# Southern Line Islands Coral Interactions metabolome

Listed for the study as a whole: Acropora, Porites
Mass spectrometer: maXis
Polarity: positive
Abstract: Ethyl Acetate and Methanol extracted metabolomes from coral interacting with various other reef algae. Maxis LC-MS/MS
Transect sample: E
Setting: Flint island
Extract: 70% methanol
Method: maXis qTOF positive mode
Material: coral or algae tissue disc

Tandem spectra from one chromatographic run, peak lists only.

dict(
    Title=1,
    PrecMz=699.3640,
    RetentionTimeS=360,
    mzs=np.array([697.3364, 577.2587, 437.1942, 528.6987, 391.8246, 231.1727, 308.9049, 339.1450, 455.0948, 563.8099, 107.9679, 440.1093, 131.0886, 107.0825, 286.2235, 267.1199, 285.2144, 588.6233]),
    intensities=np.array([100, 33, 31, 29, 23, 22, 22, 21, 21, 21, 20, 20, 19, 19, 19, 18, 18, 18])
)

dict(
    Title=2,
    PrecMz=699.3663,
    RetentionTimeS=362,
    mzs=np.array([437.1857, 556.2740, 359.1585, 171.1263, 524.8707, 454.7596, 543.4260, 370.2339, 173.1291, 262.2564, 384.7029, 261.2293, 607.8073, 297.0883, 438.2137, 590.9677, 595.9228, 430.0794]),
    intensities=np.array([100, 54, 50, 48, 48, 47, 45, 43, 42, 42, 42, 41, 39, 39, 38, 38, 38, 36])
)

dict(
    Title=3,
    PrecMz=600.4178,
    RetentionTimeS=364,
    mzs=np.array([582.3976, 583.4003, 235.1386, 109.0979, 482.1407, 358.1783, 468.3909, 101.0549, 533.2700, 535.2630, 104.1048, 320.2855, 438.1781, 583.4678, 320.2466, 412.1947, 194.1248, 321.2622]),
    intensities=np.array([100, 40, 23, 22, 20, 20, 20, 18, 18, 18, 18, 17, 16, 16, 16, 16, 16, 16])
)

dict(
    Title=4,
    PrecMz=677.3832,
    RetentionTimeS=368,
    mzs=np.array([261.2220, 243.2114, 437.1935, 675.3539, 149.1316, 163.1504, 335.2596, 262.2229, 353.2649, 558.0595, 167.1481, 339.2002, 91.9866, 205.1560, 296.9992, 411.8517, 135.1230, 391.2302]),
    intensities=np.array([100, 70, 65, 47, 33, 33, 32, 29, 29, 25, 25, 25, 23, 22, 22, 22, 21, 21])
)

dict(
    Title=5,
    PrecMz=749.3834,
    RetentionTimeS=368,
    mzs=np.array([437.1900, 203.0604, 383.1613, 466.0123, 143.0893, 290.9795, 591.7472, 453.1666, 713.9888, 179.0263, 560.8605, 429.1267, 438.2410, 253.1986, 441.3463, 696.8619, 339.1782, 406.2284]),
    intensities=np.array([100, 79, 79, 77, 74, 70, 70, 68, 68, 67, 67, 65, 64, 62, 61, 61, 59, 59])
)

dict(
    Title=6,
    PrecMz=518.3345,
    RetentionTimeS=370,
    mzs=np.array([184.0742, 104.1063, 91.0593, 331.2671, 123.1194, 345.2531, 93.0696, 107.0805, 262.2307, 403.6530, 123.0797, 442.4801, 105.0696, 337.9550, 358.2276, 518.3331, 165.1291, 243.2121]),
    intensities=np.array([100, 72, 58, 58, 52, 50, 46, 44, 43, 42, 41, 41, 40, 40, 38, 38, 37, 37])
)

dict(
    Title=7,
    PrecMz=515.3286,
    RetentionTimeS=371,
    mzs=np.array([261.2209, 184.0741, 107.0854, 243.2131, 104.1069, 121.1106, 149.1348, 122.1035, 177.1684, 147.1158, 262.2256, 181.1604, 175.1436, 159.1150, 457.2461, 187.1562, 99.0840, 513.3579]),
    intensities=np.array([100, 56, 45, 40, 40, 31, 31, 29, 28, 27, 25, 24, 24, 21, 21, 20, 19, 19])
)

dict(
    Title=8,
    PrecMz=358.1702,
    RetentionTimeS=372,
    mzs=np.array([277.1384, 317.1769, 228.0646, 156.0362, 358.1668, 293.0547, 311.0602, 191.0356, 145.1008, 147.0309, 196.1106, 201.0105, 158.9942, 268.1266, 336.0840, 324.0615, 195.1133, 111.0251]),
    intensities=np.array([100, 68, 50, 46, 46, 43, 39, 31, 28, 23, 18, 17, 17, 17, 17, 16, 16, 15])
)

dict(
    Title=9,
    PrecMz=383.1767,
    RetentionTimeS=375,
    mzs=np.array([221.1169, 302.1470, 276.1371, 172.1224, 159.0013, 225.0139, 151.1467, 207.0275, 227.0216, 377.2405, 313.8676, 309.1010, 147.0325, 207.1020, 369.3766, 271.1688, 290.8471, 359.2529]),
    intensities=np.array([100, 73, 54, 52, 47, 46, 45, 45, 44, 43, 42, 41, 40, 40, 39, 38, 38, 38])
)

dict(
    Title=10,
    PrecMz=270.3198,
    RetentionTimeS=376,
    mzs=np.array([270.3178, 158.1921, 159.1929, 156.1769, 128.0620, 107.0847, 210.1464, 198.9296, 118.9615, 200.1104, 159.0657, 166.9655, 121.1027, 183.0702, 268.1719, 91.0556, 133.0604, 145.0890]),
    intensities=np.array([100, 84, 18, 16, 14, 10, 10, 9, 9, 9, 9, 9, 8, 8, 8, 8, 8, 8])
)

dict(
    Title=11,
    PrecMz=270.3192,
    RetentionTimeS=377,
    mzs=np.array([158.1914, 270.3161, 156.1765, 98.9870, 159.1992, 223.0242, 110.9791, 191.9434, 88.9522, 235.9209, 187.1047, 87.9321, 131.0022, 211.0447, 185.0819, 169.0811, 138.9745, 139.9617]),
    intensities=np.array([100, 94, 19, 12, 12, 10, 10, 10, 9, 9, 8, 8, 8, 8, 8, 8, 7, 7])
)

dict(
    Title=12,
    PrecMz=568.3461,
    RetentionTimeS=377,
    mzs=np.array([184.0738, 568.3389, 550.3320, 104.1079, 507.2371, 146.9818, 174.9831, 292.1148, 149.9429, 301.2091, 215.0274, 163.1480, 207.0621, 246.1481, 305.1320, 186.0770, 359.7098, 508.2615]),
    intensities=np.array([100, 27, 21, 20, 19, 16, 13, 13, 13, 12, 12, 11, 11, 11, 11, 11, 11, 11])
)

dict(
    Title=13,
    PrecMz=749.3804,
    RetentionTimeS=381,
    mzs=np.array([749.3693, 574.6511, 408.2084, 536.1710, 578.8334, 408.2768, 390.8799, 438.1993, 501.4280, 623.2529, 185.0466, 303.0147, 513.2538, 667.7397, 228.1386, 480.2593, 602.6614, 420.1857]),
    intensities=np.array([100, 23, 22, 20, 17, 16, 16, 16, 16, 16, 15, 15, 15, 15, 14, 14, 14, 13])
)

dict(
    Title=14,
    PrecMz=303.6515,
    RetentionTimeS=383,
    mzs=np.array([104.1094, 191.0529, 185.9032, 205.0335, 158.9828, 229.1559, 241.1031, 245.1376, 162.9497, 261.0732, 301.1768, 246.9918, 265.1590, 277.6905, 302.1250, 145.0986, 146.0471, 201.0462]),
    intensities=np.array([100, 57, 54, 54, 53, 53, 53, 51, 48, 47, 47, 46, 45, 45, 45, 44, 44, 44])
)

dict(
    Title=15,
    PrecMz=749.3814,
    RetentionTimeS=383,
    mzs=np.array([749.3716, 117.0221, 104.1048, 632.1084, 700.2333, 292.1552, 217.0896, 663.7134, 289.1320, 408.3127, 667.2561, 389.1424, 661.3261, 336.2739, 407.1834, 545.2741, 587.2769, 139.0118]),
    intensities=np.array([100, 14, 13, 13, 12, 11, 10, 10, 9, 9, 9, 8, 8, 8, 8, 8, 8, 8])
)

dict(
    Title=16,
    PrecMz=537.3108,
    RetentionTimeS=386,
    mzs=np.array([537.3050, 535.2880, 477.1111, 342.1206, 304.1487, 236.1654, 312.1669, 439.2165, 184.0786, 495.1859, 519.0145, 219.0590, 439.0455, 200.0878, 357.1887, 261.1136, 431.9019, 285.2265]),
    intensities=np.array([100, 21, 16, 15, 14, 13, 13, 13, 13, 13, 12, 12, 12, 11, 11, 11, 11, 10])
)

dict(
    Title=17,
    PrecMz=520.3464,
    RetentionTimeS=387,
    mzs=np.array([184.0731, 104.1089, 313.2770, 125.0048, 374.6782, 145.9966, 146.9855, 263.1211, 411.8356, 219.1061, 280.1935, 242.2914, 228.0605, 234.1297, 241.0042, 323.1615, 481.2238, 283.1429]),
    intensities=np.array([100, 29, 22, 16, 16, 16, 15, 15, 15, 14, 14, 14, 13, 13, 13, 13, 13, 12])
)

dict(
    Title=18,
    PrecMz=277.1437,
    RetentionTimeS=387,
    mzs=np.array([156.0395, 235.1785, 131.0015, 216.9292, 179.1169, 184.0756, 219.0678, 115.0220, 275.1488, 133.1062, 111.0797, 134.0655, 173.0088, 87.1054, 183.0028, 275.1575, 133.0672, 139.0072]),
    intensities=np.array([100, 66, 65, 51, 50, 45, 44, 44, 44, 43, 42, 42, 42, 39, 39, 39, 37, 37])
)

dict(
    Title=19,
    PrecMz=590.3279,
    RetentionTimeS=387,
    mzs=np.array([531.2560, 104.1056, 385.2745, 146.9828, 532.2522, 324.1731, 283.0092, 309.2027, 310.9024, 59.0251, 377.2177, 279.1286, 277.1858, 184.0736, 407.3016, 145.1010, 291.1223, 301.1331]),
    intensities=np.array([100, 54, 52, 44, 36, 35, 34, 30, 30, 29, 29, 28, 27, 27, 26, 25, 25, 25])
)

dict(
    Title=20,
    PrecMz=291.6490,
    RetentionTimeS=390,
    mzs=np.array([249.1854, 184.0719, 162.9421, 233.0933, 217.1543, 185.0737, 212.0056, 201.1449, 107.0517, 237.0777, 104.1137, 160.0864, 204.9338, 211.0562, 142.0129, 208.1086, 82.0432, 213.0560]),
    intensities=np.array([100, 98, 71, 71, 66, 56, 54, 54, 48, 46, 46, 46, 46, 44, 42, 42, 41, 41])
)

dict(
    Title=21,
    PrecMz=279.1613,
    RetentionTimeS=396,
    mzs=np.array([224.1262, 149.0231, 168.0302, 195.0880, 136.9304, 178.1327, 134.0978, 224.9185, 100.9430, 228.0605, 167.0272, 126.0876, 152.1081, 109.0564, 95.0837, 151.0293, 118.9198, 174.9462]),
    intensities=np.array([100, 60, 40, 33, 28, 17, 16, 16, 15, 15, 14, 14, 14, 13, 13, 13, 12, 12])
)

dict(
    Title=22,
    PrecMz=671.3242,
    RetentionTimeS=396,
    mzs=np.array([283.0170, 671.3157, 265.0093, 491.2617, 669.3049, 203.0576, 351.2367, 643.9229, 124.0421, 467.0528, 491.3403, 147.1073, 492.2445, 509.2556, 181.0855, 332.9466, 367.2378, 592.4641]),
    intensities=np.array([100, 81, 56, 34, 30, 28, 27, 26, 24, 23, 23, 22, 22, 22, 21, 20, 20, 20])
)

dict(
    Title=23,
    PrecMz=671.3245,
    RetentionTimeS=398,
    mzs=np.array([671.3216, 283.0165, 265.0119, 668.3625, 491.2452, 242.2820, 405.2624, 109.0294, 285.0267, 483.9435, 231.0943, 510.2617, 319.2361, 653.3104, 287.3144, 203.0533, 460.3328, 266.0056]),
    intensities=np.array([100, 52, 31, 30, 25, 23, 22, 20, 19, 19, 18, 18, 17, 17, 17, 16, 16, 16])
)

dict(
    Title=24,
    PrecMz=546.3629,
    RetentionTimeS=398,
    mzs=np.array([184.0720, 305.2109, 306.2092, 60.8976, 289.1661, 277.1469, 104.1089, 411.8519, 483.2520, 414.8463, 215.0916, 113.0074, 421.2147, 163.1480, 309.1956, 195.1052, 338.8302, 109.0294]),
    intensities=np.array([100, 15, 13, 12, 11, 11, 10, 10, 10, 10, 9, 9, 9, 9, 9, 9, 8, 8])
)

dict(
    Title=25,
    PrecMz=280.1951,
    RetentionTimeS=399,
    mzs=np.array([224.1280, 195.0876, 225.1299, 150.0924, 152.1057, 149.0211, 280.1934, 136.1164, 110.1023, 154.9533, 128.9893, 209.9473, 194.0789, 151.0961, 174.0602, 95.0856, 107.0538, 172.0650]),
    intensities=np.array([100, 27, 25, 23, 17, 14, 13, 11, 11, 10, 9, 8, 8, 8, 8, 7, 7, 7])
)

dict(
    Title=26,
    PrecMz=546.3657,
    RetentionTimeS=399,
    mzs=np.array([184.0749, 104.1088, 109.1105, 230.9308, 443.0666, 223.1340, 255.0642, 477.2720, 258.1184, 284.0077, 317.2122, 227.0127, 481.2588, 311.0075, 359.2794, 187.0419, 278.0985, 339.2869]),
    intensities=np.array([100, 28, 20, 20, 18, 17, 16, 16, 16, 15, 15, 15, 14, 14, 14, 14, 14, 14])
)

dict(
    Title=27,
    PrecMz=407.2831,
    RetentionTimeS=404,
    mzs=np.array([389.2668, 405.2473, 222.1144, 240.0563, 232.9372, 346.0633, 134.1046, 262.2545, 304.1866, 98.0603, 126.0584, 317.2013, 349.2250, 132.0382, 208.0079, 256.0535, 290.1888, 123.0818]),
    intensities=np.array([100, 39, 36, 28, 26, 26, 26, 25, 25, 24, 24, 24, 24, 23, 23, 23, 23, 22])
)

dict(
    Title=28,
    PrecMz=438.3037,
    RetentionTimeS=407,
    mzs=np.array([266.2829, 267.2900, 284.3012, 98.9849, 229.1978, 402.3048, 144.0622, 321.1481, 230.1178, 298.1013, 113.0031, 276.2758, 193.1168, 235.1417, 118.9657, 320.2179, 369.1278, 371.1587]),
    intensities=np.array([100, 40, 28, 21, 20, 19, 18, 16, 16, 16, 15, 15, 15, 15, 15, 14, 14, 14])
)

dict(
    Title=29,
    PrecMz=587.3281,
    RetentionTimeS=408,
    mzs=np.array([587.3195, 104.1056, 293.1747, 507.2184, 184.0704, 319.1895, 498.0951, 149.0957, 482.3572, 149.1346, 209.1577, 331.1075, 419.2476, 105.1144, 117.1125, 468.7658, 461.2466, 203.1794]),
    intensities=np.array([100, 62, 30, 29, 28, 25, 22, 21, 21, 20, 20, 20, 19, 19, 19, 19, 18, 18])
)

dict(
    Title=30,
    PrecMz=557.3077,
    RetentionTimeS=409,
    mzs=np.array([239.2354, 313.2728, 258.2477, 109.1027, 168.0762, 123.1155, 505.3436, 211.0732, 92.9185, 338.6501, 191.0286, 237.1080, 314.2767, 137.1283, 246.8601, 469.2655, 105.1103, 259.1071]),
    intensities=np.array([100, 67, 40, 36, 32, 28, 27, 26, 24, 24, 23, 23, 23, 22, 22, 22, 21, 21])
)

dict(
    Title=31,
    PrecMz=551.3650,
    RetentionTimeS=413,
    mzs=np.array([184.0748, 104.1077, 125.0031, 279.1573, 549.3623, 543.1987, 106.0573, 204.0485, 215.1060, 320.1396, 163.1198, 181.1282, 254.0352, 362.1217, 174.1141, 493.2918, 377.9753, 484.4379]),
    intensities=np.array([100, 68, 48, 40, 31, 30, 27, 25, 25, 25, 24, 24, 24, 24, 23, 23, 22, 22])
)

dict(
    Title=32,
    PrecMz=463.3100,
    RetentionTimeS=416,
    mzs=np.array([448.3778, 181.1256, 247.1028, 383.1472, 261.0719, 439.2583, 243.1129, 221.1042, 405.2102, 331.2093, 397.8163, 461.2951, 410.8063, 350.8228, 177.0903, 461.2341, 201.0772, 374.1930]),
    intensities=np.array([100, 76, 69, 68, 67, 66, 65, 63, 61, 60, 60, 60, 59, 56, 55, 55, 54, 54])
)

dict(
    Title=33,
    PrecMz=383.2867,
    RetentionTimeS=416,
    mzs=np.array([137.0631, 270.3147, 181.1229, 135.0801, 179.1419, 111.1217, 165.0971, 250.0510, 309.2084, 219.0966, 319.6806, 133.1040, 145.1010, 171.0379, 105.0758, 137.1084, 109.1042, 112.0524]),
    intensities=np.array([100, 70, 62, 61, 51, 50, 49, 41, 41, 40, 40, 39, 39, 39, 38, 37, 36, 36])
)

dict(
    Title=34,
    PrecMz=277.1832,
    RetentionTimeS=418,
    mzs=np.array([168.0304, 149.0271, 189.1628, 143.9691, 162.9471, 224.1280, 122.0243, 123.0443, 208.9247, 140.0322, 190.0809, 235.0563, 187.1181, 193.0532, 135.0836, 178.8692, 177.0849, 251.9080]),
    intensities=np.array([100, 53, 39, 32, 32, 31, 29, 29, 29, 28, 28, 28, 27, 27, 26, 26, 25, 25])
)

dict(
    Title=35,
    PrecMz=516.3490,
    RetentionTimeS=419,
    mzs=np.array([457.2661, 458.2784, 104.1094, 182.0882, 353.1371, 428.2935, 261.1099, 225.0762, 219.0851, 140.1450, 324.8356, 331.2448, 152.0384, 183.0294, 291.2439, 121.0981, 275.1783, 277.1794]),
    intensities=np.array([100, 60, 58, 25, 23, 22, 21, 21, 20, 20, 20, 20, 19, 19, 19, 19, 19, 19])
)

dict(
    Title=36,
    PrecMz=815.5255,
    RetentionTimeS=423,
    mzs=np.array([815.5159, 388.2792, 449.2504, 516.9397, 231.2272, 391.1789, 536.4105, 133.1025, 433.2926, 406.9024, 285.2264, 587.2433, 813.3440, 535.9404, 667.2871, 746.7162, 421.3083, 487.1490]),
    intensities=np.array([100, 23, 19, 18, 17, 16, 16, 15, 15, 15, 14, 13, 13, 13, 13, 13, 13, 13])
)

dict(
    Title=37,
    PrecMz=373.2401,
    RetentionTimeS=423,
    mzs=np.array([371.2750, 161.1331, 174.1021, 213.8759, 200.1299, 163.1783, 99.0424, 215.0213, 348.2528, 97.1049, 311.1057, 160.1316, 197.0112, 289.1659, 137.0617, 167.0348, 179.0316, 181.0827]),
    intensities=np.array([100, 51, 46, 46, 46, 45, 43, 43, 41, 40, 40, 39, 38, 38, 38, 38, 37, 36])
)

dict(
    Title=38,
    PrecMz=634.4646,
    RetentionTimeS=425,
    mzs=np.array([371.1692, 377.2910, 177.1142, 353.2015, 377.1750, 431.9516, 96.1346, 319.2005, 349.2664, 375.2502, 565.6315, 488.1866, 517.2479, 355.1778, 398.9367, 433.2556, 320.1826, 380.2387]),
    intensities=np.array([100, 95, 89, 84, 84, 84, 82, 82, 82, 82, 82, 80, 80, 79, 77, 77, 75, 73])
)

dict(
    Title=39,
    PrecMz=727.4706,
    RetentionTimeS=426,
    mzs=np.array([462.2816, 446.2391, 277.1433, 449.2123, 460.3153, 477.4456, 309.2094, 550.5992, 133.0855, 137.0826, 270.3140, 389.1857, 520.7841, 600.3279, 307.8459, 310.2111, 451.2098, 483.9387]),
    intensities=np.array([100, 96, 88, 88, 86, 86, 84, 80, 79, 79, 75, 73, 73, 73, 71, 71, 71, 71])
)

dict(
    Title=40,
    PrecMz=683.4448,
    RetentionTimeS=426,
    mzs=np.array([683.4346, 407.2507, 555.7015, 432.7914, 143.1083, 247.2044, 133.0809, 368.1688, 524.5471, 406.0597, 181.1201, 350.8983, 358.2463, 406.3124, 681.4661, 331.2308, 635.4304, 425.2720]),
    intensities=np.array([100, 9, 7, 6, 6, 5, 5, 5, 5, 5, 4, 4, 4, 4, 4, 4, 4, 4])
)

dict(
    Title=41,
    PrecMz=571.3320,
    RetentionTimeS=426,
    mzs=np.array([301.1407, 293.1732, 291.2304, 245.0842, 302.1479, 237.1052, 99.0463, 419.2437, 263.1623, 515.3615, 366.3608, 247.2076, 205.1902, 295.1786, 528.2413, 184.0723, 245.9605, 291.1190]),
    intensities=np.array([100, 48, 10, 9, 7, 7, 7, 7, 7, 7, 6, 6, 6, 6, 6, 6, 6, 6])
)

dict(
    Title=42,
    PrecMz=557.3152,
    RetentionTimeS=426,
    mzs=np.array([301.1447, 286.3138, 279.1563, 270.3112, 290.2126, 513.1860, 394.4134, 104.1081, 491.2693, 241.1369, 499.7935, 280.1667, 369.1777, 276.0840, 293.1762, 279.1947, 301.1880, 261.0749]),
    intensities=np.array([100, 96, 87, 53, 51, 48, 44, 44, 38, 36, 35, 32, 32, 31, 31, 31, 31, 30])
)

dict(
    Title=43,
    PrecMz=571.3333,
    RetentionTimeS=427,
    mzs=np.array([301.1402, 293.1727, 302.1443, 291.2307, 133.0876, 270.3128, 569.3760, 291.1919, 173.0766, 298.2830, 235.9784, 279.1213, 307.1092, 437.0703, 261.1132, 184.0704, 283.7087, 402.3180]),
    intensities=np.array([100, 82, 34, 29, 29, 23, 22, 18, 18, 18, 17, 17, 17, 17, 17, 17, 17, 17])
)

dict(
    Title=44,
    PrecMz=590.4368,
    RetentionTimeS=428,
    mzs=np.array([301.1372, 292.2366, 291.2322, 311.2528, 311.2242, 270.3169, 265.1682, 247.2354, 389.1656, 133.0881, 121.0643, 383.1611, 312.1699, 385.2726, 214.9160, 556.3626, 177.1104, 194.1275]),
    intensities=np.array([100, 70, 65, 59, 55, 55, 44, 42, 42, 40, 38, 38, 36, 36, 35, 35, 35, 35])
)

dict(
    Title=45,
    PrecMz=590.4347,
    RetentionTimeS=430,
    mzs=np.array([291.2265, 389.2485, 134.0931, 151.1442, 289.2505, 312.9444, 330.9701, 254.2034, 293.1257, 269.1308, 271.3261, 323.2525, 427.0552, 139.1410, 392.3134, 321.2032, 531.2510, 118.9701]),
    intensities=np.array([100, 96, 72, 72, 68, 68, 67, 66, 64, 63, 63, 63, 63, 62, 62, 61, 61, 59])
)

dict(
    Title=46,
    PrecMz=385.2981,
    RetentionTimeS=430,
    mzs=np.array([121.1037, 149.0982, 224.1250, 152.9554, 153.0578, 245.8919, 231.9299, 309.1359, 184.0408, 181.0464, 255.1181, 136.0477, 149.0666, 270.3093, 235.0542, 272.2875, 373.8194, 95.0467]),
    intensities=np.array([100, 93, 88, 87, 87, 75, 73, 72, 71, 69, 69, 66, 66, 65, 63, 63, 63, 60])
)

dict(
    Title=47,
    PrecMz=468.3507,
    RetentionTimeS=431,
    mzs=np.array([294.3153, 295.3167, 312.3272, 313.3301, 465.3061, 296.3218, 213.2506, 286.3114, 155.0084, 136.9196, 202.1058, 217.0399, 236.0981, 248.9098, 217.0897, 315.1877, 377.0512, 142.0247]),
    intensities=np.array([100, 43, 29, 19, 18, 13, 12, 12, 11, 10, 10, 10, 10, 10, 10, 9, 9, 9])
)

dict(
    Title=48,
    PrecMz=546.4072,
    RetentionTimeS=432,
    mzs=np.array([487.2637, 121.0617, 461.2316, 291.2333, 234.1175, 104.1109, 373.9773, 240.0997, 486.2905, 127.1514, 360.2819, 133.0868, 388.7776, 211.1400, 433.3673, 105.1104, 167.0735, 292.2342]),
    intensities=np.array([100, 77, 77, 59, 54, 50, 48, 47, 46, 45, 45, 44, 42, 41, 41, 40, 40, 40])
)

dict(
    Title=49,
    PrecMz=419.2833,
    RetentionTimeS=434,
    mzs=np.array([250.1448, 293.1372, 377.1685, 112.0498, 149.0253, 215.0739, 199.0923, 393.8800, 171.0665, 235.0563, 285.1176, 416.2984, 310.1676, 378.2113, 127.0348, 155.0647, 251.1567, 338.2038]),
    intensities=np.array([100, 95, 80, 72, 70, 70, 68, 68, 67, 67, 66, 66, 64, 64, 63, 63, 63, 63])
)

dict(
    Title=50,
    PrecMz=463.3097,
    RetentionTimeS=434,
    mzs=np.array([294.3149, 463.3031, 312.3245, 295.3194, 155.0120, 392.2933, 448.3165, 337.1635, 98.9863, 290.1397, 313.3321, 446.9163, 111.1216, 284.1853, 141.0491, 164.1510, 440.2639, 444.9074]),
    intensities=np.array([100, 69, 23, 12, 11, 11, 7, 6, 4, 4, 3, 3, 2, 2, 2, 2, 2, 2])
)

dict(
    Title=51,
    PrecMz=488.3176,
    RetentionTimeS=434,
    mzs=np.array([445.2700, 176.9922, 447.2779, 446.2755, 177.9975, 133.0892, 93.0049, 383.1612, 93.0760, 146.0027, 120.9645, 293.0541, 376.9892, 427.2663, 308.9470, 365.2950, 401.1798, 444.1856]),
    intensities=np.array([100, 77, 39, 35, 19, 17, 16, 16, 14, 14, 14, 14, 14, 14, 13, 13, 13, 13])
)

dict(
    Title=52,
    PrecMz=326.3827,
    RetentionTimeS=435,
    mzs=np.array([326.3779, 186.2222, 184.2028, 187.2270, 130.9770, 295.1293, 231.1092, 283.9203, 119.0902, 202.1029, 206.0178, 210.1260, 308.1708, 139.1057, 167.1068, 149.1371, 242.1115, 283.1495]),
    intensities=np.array([100, 31, 22, 15, 14, 13, 13, 13, 12, 12, 12, 12, 11, 11, 11, 11, 11, 11])
)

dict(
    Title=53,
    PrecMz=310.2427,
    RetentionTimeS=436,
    mzs=np.array([107.0488, 121.1004, 165.1342, 144.9115, 161.0952, 108.0524, 181.0854, 205.1246, 45.9884, 136.9345, 162.0945, 174.9487, 185.1009, 215.1381, 119.0873, 122.0683, 183.0663, 225.1482]),
    intensities=np.array([100, 52, 35, 30, 30, 28, 28, 27, 26, 26, 26, 26, 26, 26, 25, 25, 25, 25])
)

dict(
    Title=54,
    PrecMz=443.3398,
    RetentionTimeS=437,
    mzs=np.array([443.3342, 109.1021, 181.1309, 165.0969, 381.2210, 124.0908, 441.2166, 219.1708, 318.9478, 325.2380, 284.0713, 297.2153, 383.1595, 228.1536, 429.2503, 315.8736, 196.9889, 133.1016]),
    intensities=np.array([100, 31, 27, 25, 23, 23, 23, 22, 19, 19, 18, 18, 18, 17, 17, 17, 16, 16])
)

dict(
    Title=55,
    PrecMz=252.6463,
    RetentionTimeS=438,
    mzs=np.array([136.9317, 118.9197, 233.0678, 173.1249, 109.1041, 178.9399, 136.0824, 154.1267, 147.1241, 176.9577, 194.1054, 149.1273, 198.0181, 165.0369, 213.0354, 124.9925, 131.0817, 174.0925]),
    intensities=np.array([100, 52, 42, 37, 35, 31, 29, 28, 28, 26, 26, 26, 25, 24, 24, 22, 22, 22])
)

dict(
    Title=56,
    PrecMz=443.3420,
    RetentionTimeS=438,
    mzs=np.array([165.0874, 293.1698, 236.1254, 113.0559, 222.0797, 148.0671, 387.2757, 187.1425, 385.2026, 393.8443, 153.0513, 197.0111, 252.0659, 109.0953, 181.0103, 181.1201, 196.1071, 127.1109]),
    intensities=np.array([100, 62, 52, 45, 45, 42, 39, 38, 37, 37, 36, 36, 36, 36, 36, 36, 36, 35])
)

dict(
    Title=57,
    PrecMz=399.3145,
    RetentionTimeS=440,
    mzs=np.array([119.0879, 167.9440, 118.9244, 286.3019, 181.1281, 180.0957, 174.1440, 99.0621, 103.0575, 313.2048, 286.3365, 311.2995, 312.3002, 143.1058, 189.0204, 213.1226, 231.1817, 264.9286]),
    intensities=np.array([100, 77, 64, 64, 58, 56, 54, 50, 50, 50, 49, 49, 49, 48, 46, 46, 46, 46])
)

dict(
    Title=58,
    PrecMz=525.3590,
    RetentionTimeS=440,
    mzs=np.array([523.2622, 523.3008, 157.0986, 479.3347, 453.5167, 253.1425, 289.0473, 302.0590, 224.0087, 379.7222, 389.2483, 184.0650, 292.1586, 523.3359, 361.0732, 481.2976, 507.1499, 354.3054]),
    intensities=np.array([100, 91, 88, 85, 78, 77, 75, 74, 72, 72, 72, 69, 69, 69, 66, 65, 65, 63])
)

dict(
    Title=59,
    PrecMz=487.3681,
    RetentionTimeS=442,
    mzs=np.array([445.2664, 419.1855, 367.1900, 395.2561, 134.0840, 237.1237, 121.0699, 410.8427, 171.1187, 183.0944, 270.0688, 404.2853, 439.1874, 136.9313, 195.1080, 265.2498, 421.2432, 143.0917]),
    intensities=np.array([100, 99, 80, 64, 61, 60, 58, 57, 54, 53, 53, 53, 53, 52, 51, 51, 51, 49])
)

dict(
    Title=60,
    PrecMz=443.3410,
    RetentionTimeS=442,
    mzs=np.array([443.3360, 165.0857, 405.2240, 374.0775, 424.7430, 372.1745, 401.1569, 325.6547, 364.8807, 123.0378, 322.9093, 175.1542, 181.1230, 341.2378, 359.2493, 294.1763, 349.2818, 376.3174]),
    intensities=np.array([100, 20, 15, 13, 13, 11, 11, 11, 11, 11, 11, 11, 11, 11, 11, 10, 10, 10])
)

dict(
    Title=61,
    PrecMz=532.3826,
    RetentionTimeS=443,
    mzs=np.array([473.3000, 474.3055, 104.1075, 532.3757, 105.1117, 475.3137, 447.2853, 429.2775, 236.1653, 290.2180, 359.2756, 146.9819, 255.2072, 396.2237, 48.0353, 415.2313, 441.2556, 141.1130]),
    intensities=np.array([100, 34, 31, 14, 10, 9, 8, 7, 7, 6, 6, 6, 6, 6, 5, 5, 5, 5])
)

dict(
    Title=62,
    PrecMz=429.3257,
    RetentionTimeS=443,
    mzs=np.array([410.4283, 224.0596, 239.1354, 311.2980, 109.0543, 338.0685, 387.2251, 318.1877, 347.2308, 228.0484, 337.3699, 368.2453, 333.0082, 155.0771, 229.1167, 313.2967, 371.2189, 227.0187]),
    intensities=np.array([100, 81, 76, 76, 75, 71, 71, 70, 70, 68, 68, 68, 67, 64, 64, 64, 64, 62])
)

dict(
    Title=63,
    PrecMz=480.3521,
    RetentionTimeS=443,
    mzs=np.array([308.3326, 195.0995, 309.3290, 326.3381, 402.9137, 478.3341, 105.1125, 190.1331, 327.3614, 175.1120, 125.1373, 207.1392, 104.1069, 439.2081, 177.0876, 392.2683, 177.1326, 237.1390]),
    intensities=np.array([100, 21, 20, 19, 19, 18, 17, 16, 15, 15, 15, 15, 14, 14, 13, 13, 13, 13])
)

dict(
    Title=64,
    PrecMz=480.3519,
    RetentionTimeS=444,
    mzs=np.array([308.3311, 309.3346, 326.3359, 327.3483, 478.3186, 302.2148, 155.0142, 171.0274, 243.0848, 122.0221, 345.2086, 158.1156, 245.1216, 328.2155, 436.3720, 184.0839, 337.1614, 372.8810]),
    intensities=np.array([100, 46, 23, 22, 22, 18, 18, 16, 16, 16, 16, 15, 15, 15, 15, 14, 14, 13])
)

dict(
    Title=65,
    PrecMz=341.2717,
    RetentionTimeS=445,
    mzs=np.array([184.9599, 123.0841, 203.1001, 105.0105, 207.1048, 302.2079, 306.9004, 339.2221, 211.0706, 159.0806, 283.2054, 160.9563, 135.0767, 96.9951, 209.8492, 119.0840, 191.0398, 240.0133]),
    intensities=np.array([100, 95, 95, 93, 91, 91, 88, 85, 83, 81, 80, 78, 76, 75, 75, 71, 69, 69])
)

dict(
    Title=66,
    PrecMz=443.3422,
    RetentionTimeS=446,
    mzs=np.array([209.1636, 135.0790, 274.7332, 311.9312, 213.1285, 441.3086, 110.0313, 357.2526, 226.1109, 275.1707, 98.9790, 287.1389, 309.2130, 178.0609, 194.1162, 312.3638, 133.1016, 271.1459]),
    intensities=np.array([100, 98, 98, 98, 96, 96, 92, 92, 91, 91, 89, 89, 89, 87, 85, 85, 83, 83])
)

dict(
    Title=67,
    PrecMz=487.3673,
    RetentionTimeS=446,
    mzs=np.array([487.3611, 367.1956, 383.1629, 133.0626, 144.0871, 441.2417, 198.9716, 443.3220, 235.1326, 392.8893, 306.8655, 220.9305, 445.7895, 275.1259, 185.1170, 319.2287, 219.1384, 347.1937]),
    intensities=np.array([100, 30, 27, 22, 21, 21, 20, 20, 19, 19, 19, 17, 17, 17, 17, 17, 16, 16])
)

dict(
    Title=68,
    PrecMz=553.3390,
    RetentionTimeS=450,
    mzs=np.array([181.1167, 107.0682, 211.1477, 451.2555, 143.1108, 551.3497, 167.0993, 158.1075, 183.1429, 304.0760, 349.1884, 548.7241, 143.0840, 193.1032, 179.1437, 199.1459, 431.2985, 499.2959]),
    intensities=np.array([100, 94, 82, 81, 74, 74, 72, 71, 71, 71, 69, 69, 68, 67, 65, 65, 65, 65])
)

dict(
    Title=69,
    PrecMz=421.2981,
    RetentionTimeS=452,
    mzs=np.array([403.2831, 419.2654, 419.3091, 250.1439, 163.0817, 356.3538, 235.1508, 222.9139, 180.1117, 265.1166, 210.9201, 341.1675, 376.3363, 404.3128, 296.8755, 333.2041, 219.0646, 285.9931]),
    intensities=np.array([100, 75, 58, 56, 45, 41, 40, 39, 38, 38, 38, 35, 35, 35, 35, 35, 34, 34])
)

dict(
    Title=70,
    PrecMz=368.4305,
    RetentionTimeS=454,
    mzs=np.array([256.3022, 127.0077, 257.3043, 121.1027, 194.1194, 350.3792, 295.0610, 109.1021, 199.0446, 200.1328, 189.1245, 224.0029, 105.0676, 133.9940, 230.1390, 309.2094, 155.1073, 255.2962]),
    intensities=np.array([100, 49, 39, 31, 31, 30, 27, 26, 25, 25, 25, 24, 23, 23, 23, 23, 22, 21])
)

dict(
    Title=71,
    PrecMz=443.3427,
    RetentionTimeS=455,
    mzs=np.array([279.1989, 362.1408, 249.2270, 115.0860, 136.1173, 226.0870, 301.1363, 123.0355, 133.1016, 376.8000, 163.0797, 164.0975, 259.2868, 370.7780, 121.0983, 339.2221, 229.1949, 251.1978]),
    intensities=np.array([100, 89, 84, 79, 79, 79, 79, 75, 75, 75, 73, 73, 71, 71, 70, 70, 68, 68])
)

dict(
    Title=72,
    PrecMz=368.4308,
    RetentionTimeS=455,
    mzs=np.array([297.0779, 167.1094, 156.1790, 228.9870, 125.0571, 206.9672, 123.0951, 144.1004, 144.1727, 237.1112, 124.1218, 96.0447, 123.1216, 228.0783, 113.1004, 111.0440, 180.0957, 150.1011]),
    intensities=np.array([100, 94, 85, 82, 81, 81, 78, 78, 75, 75, 74, 72, 72, 71, 69, 68, 68, 66])
)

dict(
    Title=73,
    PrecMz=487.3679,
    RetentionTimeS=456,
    mzs=np.array([367.1939, 121.1070, 265.1069, 315.2688, 223.1249, 256.2032, 183.1049, 439.1286, 369.1278, 425.1529, 239.0859, 357.2749, 155.1192, 333.1859, 484.7839, 130.0992, 163.1147, 299.0709]),
    intensities=np.array([100, 17, 17, 16, 16, 16, 15, 15, 15, 15, 14, 14, 14, 14, 14, 13, 13, 13])
)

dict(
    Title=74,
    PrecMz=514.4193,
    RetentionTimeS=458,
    mzs=np.array([342.2643, 398.3231, 230.1374, 399.3257, 493.3358, 98.9848, 448.1960, 185.0843, 343.2708, 286.2052, 437.1995, 123.0788, 147.1216, 512.5784, 207.0629, 359.2111, 282.3177, 287.3208]),
    intensities=np.array([100, 100, 43, 34, 25, 23, 23, 22, 22, 21, 21, 20, 20, 20, 20, 20, 20, 20])
)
